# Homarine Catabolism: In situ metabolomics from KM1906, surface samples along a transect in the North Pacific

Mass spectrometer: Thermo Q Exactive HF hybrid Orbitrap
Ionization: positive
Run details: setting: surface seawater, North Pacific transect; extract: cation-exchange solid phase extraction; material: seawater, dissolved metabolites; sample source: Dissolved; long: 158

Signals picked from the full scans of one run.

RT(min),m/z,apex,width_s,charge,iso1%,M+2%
14.64,297.898,4.1e4,9,-,-,-
14.64,405.914,4.0e4,6,-,-,-
14.64,607.870,3.9e4,21,-,-,-
14.64,264.884,3.8e4,9,-,-,-
14.64,412.892,2.7e4,10,-,-,-
14.64,335.910,2.5e4,6,-,-,-
14.64,497.832,2.5e4,7,-,-,-
14.64,261.943,2.5e4,9,-,-,-
14.64,606.809,2.1e4,20,-,-,-
14.64,259.929,1.9e4,23,-,-,-
14.64,398.812,1.9e4,6,-,-,-
14.64,401.870,1.8e4,7,-,-,-
14.64,314.147,1.7e4,54,-,-,-
14.64,276.965,1.6e4,21,-,-,-
14.65,340.866,6.4e4,8,-,-,-
14.65,417.847,3.7e4,6,-,-,-
14.65,144.934,3.5e4,10,-,-,-
14.65,460.815,3.1e4,5,-,-,-
14.65,502.788,2.7e4,6,-,-,-
14.65,404.820,2.7e4,7,-,-,-
14.65,202.997,2.7e4,8,-,-,-
14.65,360.906,1.9e4,7,-,-,-
14.65,300.873,1.8e4,21,-,-,-
14.65,354.051,1.7e4,31,-,-,-
14.65,229.200,1.7e4,21,-,-,-
14.67,278.862,6.3e4,9,-,-,-
14.67,218.975,6.0e4,12,-,-,-
14.67,244.024,4.5e4,10,-,-,-
14.67,520.356,2.2e4,10,-,-,-
14.67,322.947,2.2e4,9,-,-,-
14.67,236.985,2.1e4,30,-,-,-
14.67,199.930,1.8e4,6,-,-,-
14.67,303.903,1.7e4,16,-,-,-
14.67,217.941,1.6e4,12,-,-,-
14.67,115.076,1.6e4,65,-,-,-
14.67,354.027,1.5e4,5,-,-,-
14.69,319.880,3.4e4,7,-,-,-
14.69,158.913,3.3e4,14,-,-,-
14.69,300.928,2.9e4,22,-,-,-
14.69,342.900,2.7e4,9,-,-,-
14.69,618.804,1.9e4,5,-,-,-
14.69,171.102,1.8e4,40,-,-,-
14.69,128.144,1.7e4,48,-,-,-
14.69,280.163,1.7e4,26,-,-,-
14.69,66.035,1.5e4,66,-,-,-
14.69,295.973,1.5e4,14,-,-,-
14.70,239.923,5.9e4,12,-,-,-
14.70,420.878,4.5e4,11,-,-,-
14.70,180.895,3.9e4,11,-,-,-
14.70,224.979,3.9e4,11,-,-,-
14.70,223.945,3.2e4,10,-,-,-
14.70,306.852,2.9e4,7,-,-,-
14.70,373.950,2.4e4,19,-,-,-
14.70,576.834,1.8e4,9,-,-,-
14.70,198.896,1.8e4,9,-,-,-
14.70,205.948,1.5e4,8,-,-,-
14.72,498.856,4.2e4,11,1,37,-
14.72,313.997,3.6e4,61,-,-,-
14.72,166.917,2.2e4,9,-,-,-
14.72,195.122,1.6e4,17,-,-,-
14.73,238.889,2.9e4,8,-,-,-
14.73,270.885,2.6e4,17,-,-,-
14.75,378.905,4.0e4,21,-,-,-
14.75,60.058,3.4e4,28,-,-,-
14.75,338.886,2.3e4,12,-,-,-
14.75,104.108,1.9e4,52,-,-,-
14.75,520.838,1.9e4,14,-,-,-
14.75,174.113,1.5e4,46,-,-,-
14.77,141.114,4.2e4,65,-,-,-
14.77,442.860,1.7e4,18,-,-,-
14.77,144.081,1.7e4,7,-,-,-
14.77,477.870,1.7e4,32,-,-,-
14.77,101.108,1.6e4,9,-,-,-
14.80,95.019,1.8e4,102,-,-,-
14.80,447.348,1.6e4,11,-,-,-
14.80,135.067,1.6e4,16,-,-,-
14.80,143.107,1.6e4,23,-,-,-
14.80,353.936,1.6e4,13,-,-,-
14.81,411.057,1.9e4,52,-,-,-
14.81,165.068,1.7e4,40,-,-,-
14.81,304.937,1.6e4,22,-,-,-
14.83,242.907,1.7e4,50,-,-,-
14.84,274.894,1.9e4,94,-,-,-
14.84,381.881,1.5e4,6,-,-,-
14.86,356.881,3.2e4,60,-,-,-
14.86,360.868,1.9e4,16,-,-,-
14.86,374.904,1.8e4,11,-,-,-
14.86,294.973,1.8e4,38,-,-,-
14.86,101.108,1.5e4,25,-,-,-
14.88,274.911,2.2e4,31,-,-,-
14.88,378.863,1.8e4,37,-,-,-
14.88,230.916,1.5e4,8,-,-,-
14.88,250.892,1.5e4,6,-,-,-
14.89,179.064,1.7e4,101,-,-,-
14.89,198.950,1.7e4,17,-,-,-
14.89,147.081,1.6e4,24,-,-,-
14.91,84.058,2.1e4,52,-,-,-
14.91,379.902,1.7e4,44,-,-,-
14.92,202.180,1.5e4,12,-,-,-
14.94,335.979,2.5e4,98,-,-,-
14.97,89.108,5.3e4,185,-,-,-
14.97,261.121,2.0e4,81,-,-,-
14.98,124.041,3.0e4,5,-,-,-
14.98,323.910,2.1e4,11,-,-,-
14.98,416.374,1.8e4,47,-,-,-
14.98,460.855,1.5e4,14,-,-,-
15.02,227.285,1.8e4,105,-,-,-
15.02,296.918,1.7e4,41,-,-,-
15.02,140.107,1.6e4,8,-,-,-
15.02,105.070,1.6e4,21,-,-,-
15.02,421.874,1.5e4,29,-,-,-
15.03,97.040,6.4e4,26,-,-,-
15.03,96.056,5.6e4,15,-,-,-
15.03,85.052,5.2e4,9,-,-,-
15.03,120.056,4.3e4,8,-,-,-
15.03,69.045,3.8e4,17,-,-,-
15.03,137.057,3.7e4,7,-,-,-
15.03,124.042,3.3e4,13,-,-,-
15.03,106.066,3.1e4,7,-,-,-
15.03,144.081,2.5e4,9,-,-,-
15.03,86.097,2.2e4,31,-,-,-
15.03,73.040,2.0e4,16,-,-,-
15.03,186.912,2.0e4,16,-,-,-
15.03,113.046,2.0e4,20,-,-,-
15.03,121.051,2.0e4,5,-,-,-
15.03,170.154,1.7e4,48,-,-,-
15.03,375.117,1.7e4,7,-,-,-
15.03,84.081,1.5e4,12,-,-,-
15.03,125.082,1.5e4,53,-,-,-
15.03,252.046,1.5e4,12,-,-,-
15.05,136.062,2.4e4,17,-,-,-
15.05,193.002,2.0e4,73,-,-,-
15.05,213.078,1.9e4,15,-,-,-
15.05,369.135,1.8e4,20,-,-,-
15.05,88.088,1.7e4,36,-,-,-
15.05,182.027,1.6e4,70,-,-,-
15.06,294.952,5.7e4,152,-,-,-
15.06,141.114,4.3e4,94,-,-,-
15.06,123.056,3.4e4,17,-,-,-
15.06,70.041,2.1e4,15,-,-,-
15.06,97.051,2.0e4,18,-,-,-
15.06,213.279,1.9e4,34,-,-,-
15.06,357.099,1.9e4,63,-,-,-
15.06,333.056,1.9e4,50,-,-,-
15.06,202.934,1.8e4,44,-,-,-
15.06,98.061,1.8e4,104,-,-,-
15.06,195.122,1.7e4,18,-,-,-
15.08,140.959,4.8e4,81,-,-,-
15.08,77.039,4.3e4,48,-,-,-
15.08,135.067,1.9e4,34,-,-,-
15.08,226.937,1.6e4,17,-,-,-
15.08,122.060,1.5e4,19,-,-,-
15.09,101.060,2.2e4,12,-,-,-
15.11,230.917,2.0e4,28,-,-,-
15.11,338.870,1.9e4,37,-,-,-
15.11,315.301,1.5e4,29,-,-,-
15.12,107.967,2.4e4,37,-,-,-
15.12,139.112,1.5e4,95,-,-,-
15.14,230.175,1.7e4,48,-,-,-
15.14,216.160,1.7e4,15,-,-,-
15.14,506.853,1.6e4,21,-,-,-
15.14,300.977,1.5e4,31,-,-,-
15.19,280.900,1.7e4,30,-,-,-
15.19,297.961,1.6e4,34,-,-,-
15.19,128.071,1.5e4,6,-,-,-
15.20,208.935,2.4e4,30,-,-,-
15.20,158.118,1.6e4,14,-,-,-
15.22,183.102,1.9e4,39,-,-,-
15.25,279.903,1.7e4,65,-,-,-
15.26,60.058,1.9e4,49,-,-,-
15.26,143.011,1.7e4,5,-,-,-
15.26,418.895,1.6e4,18,-,-,-
15.28,334.090,1.9e4,63,-,-,-
15.28,171.960,1.6e4,13,-,-,-
15.31,200.968,2.3e4,24,-,-,-
15.31,82.053,1.9e4,51,-,-,-
15.31,596.879,1.5e4,21,-,-,-
15.36,194.998,1.6e4,10,-,-,-
15.36,480.861,1.6e4,15,-,-,-
15.37,178.986,2.1e4,72,-,-,-
15.40,207.018,2.2e4,39,-,-,-
15.40,460.855,1.6e4,11,-,-,-
15.45,186.953,2.5e4,51,-,-,-
15.45,246.099,2.4e4,7,-,-,-
15.45,208.128,1.5e4,42,-,-,-
15.47,175.054,1.6e4,37,-,-,-
15.47,162.985,1.5e4,13,-,-,-
15.48,214.984,1.8e4,50,-,-,-
15.50,280.163,1.5e4,17,-,-,-
15.53,124.042,2.9e4,25,-,-,-
15.53,303.904,1.7e4,7,-,-,-
15.54,476.892,1.7e4,46,-,-,-
15.54,71.050,1.5e4,40,-,-,-
15.56,109.065,1.5e4,23,-,-,-
15.58,128.093,1.6e4,44,-,-,-
15.61,113.060,1.7e4,57,-,-,-
15.61,94.046,1.6e4,21,-,-,-
15.62,156.991,2.4e4,82,-,-,-
15.62,381.881,1.8e4,53,-,-,-
15.62,468.942,1.6e4,19,-,-,-
